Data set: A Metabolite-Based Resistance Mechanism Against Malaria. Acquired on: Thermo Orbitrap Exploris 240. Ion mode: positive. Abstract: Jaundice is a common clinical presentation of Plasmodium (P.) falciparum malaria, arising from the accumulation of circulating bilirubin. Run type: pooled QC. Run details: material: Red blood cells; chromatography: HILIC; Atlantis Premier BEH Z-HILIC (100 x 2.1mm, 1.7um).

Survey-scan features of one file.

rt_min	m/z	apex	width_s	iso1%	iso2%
17.46	843.9991	9.9e4	7	-	-
17.46	758.3499	7.8e4	7	-	-
17.46	79.0210	7.1e4	24	-	-
17.47	758.0012	1.5e5	7	-	-
17.47	836.0521	6.9e4	6	-	-
17.47	125.0708	6.3e4	18	-	-
17.49	890.0572	1.4e5	8	-	-
17.49	90.0911	1.0e5	46	-	-
17.49	840.8856	8.3e4	5	-	-
17.49	795.5235	6.7e4	7	-	-
17.49	798.3155	6.6e4	6	-	-
17.50	117.1385	8.9e4	37	-	-
17.50	893.6992	8.5e4	8	-	-
17.50	723.4312	6.8e4	8	-	-
17.50	797.7377	6.5e4	6	-	-
17.50	889.5271	6.2e4	5	-	-
17.52	194.1173	3.0e5	26	-	-
17.52	184.1806	2.0e5	20	-	-
17.52	143.1541	1.5e5	41	-	-
17.52	156.1493	9.4e4	44	-	-
17.52	721.5737	9.4e4	5	-	-
17.52	721.4782	6.6e4	7	-	-
17.52	69.0446	6.3e4	33	-	-
17.52	159.1490	6.2e4	45	-	-
17.54	113.1071	4.9e5	22	8	-
17.54	799.6349	7.8e4	5	-	-
17.54	374.3009	6.8e4	13	-	-
17.54	144.1381	6.4e4	37	-	-
17.55	759.4013	7.7e4	6	-	-
17.55	128.0704	6.8e4	33	-	-
17.57	100.1119	1.9e5	25	-	-
17.58	139.1228	2.6e5	26	-	-
17.58	116.1068	1.3e5	64	-	-
17.75	114.0660	2.8e5	9	-	-
17.75	123.0551	2.2e5	6	-	-
17.78	167.1541	2.3e5	25	-	-
17.80	100.1119	1.5e5	6	-	-
17.82	102.1275	3.7e5	30	-	-
17.82	182.1649	1.1e5	58	-	-
17.86	171.1490	2.1e5	5	-	-
17.86	157.1333	1.1e5	97	12	-
17.88	115.1228	5.8e5	13	-	-
17.88	113.1071	4.8e5	22	-	-
17.88	72.0807	2.5e5	6	5	11
17.89	102.1275	4.0e5	19	-	-
17.89	167.1540	2.9e5	19	-	-
17.89	139.1228	2.3e5	32	9	-
17.89	184.1806	1.8e5	17	-	-
17.91	145.1697	6.5e4	42	-	-
17.92	114.0911	1.3e5	104	8	-
17.95	115.1228	5.6e5	9	-	-
18.00	72.0807	2.4e5	42	-	-
18.00	194.1173	1.9e5	6	-	-
18.02	184.1805	1.8e5	29	-	-
18.19	111.0915	4.9e5	12	-	-
18.19	113.1071	3.5e5	12	-	-
18.25	194.1172	1.6e5	8	-	-
18.31	115.1228	3.5e5	12	-	-
18.31	114.0660	2.9e5	33	-	-
18.42	115.1227	3.1e5	31	-	-
18.43	111.0914	4.4e5	71	-	-
18.97	85.0758	2.1e5	4	-	-
19.38	60.0443	4.6e5	54	-	-
19.45	239.1486	4.2e5	84	-	-
19.48	194.1172	1.6e5	69	-	-
19.84	60.0442	5.3e5	26	-	-
19.87	194.1172	1.6e5	24	-	-
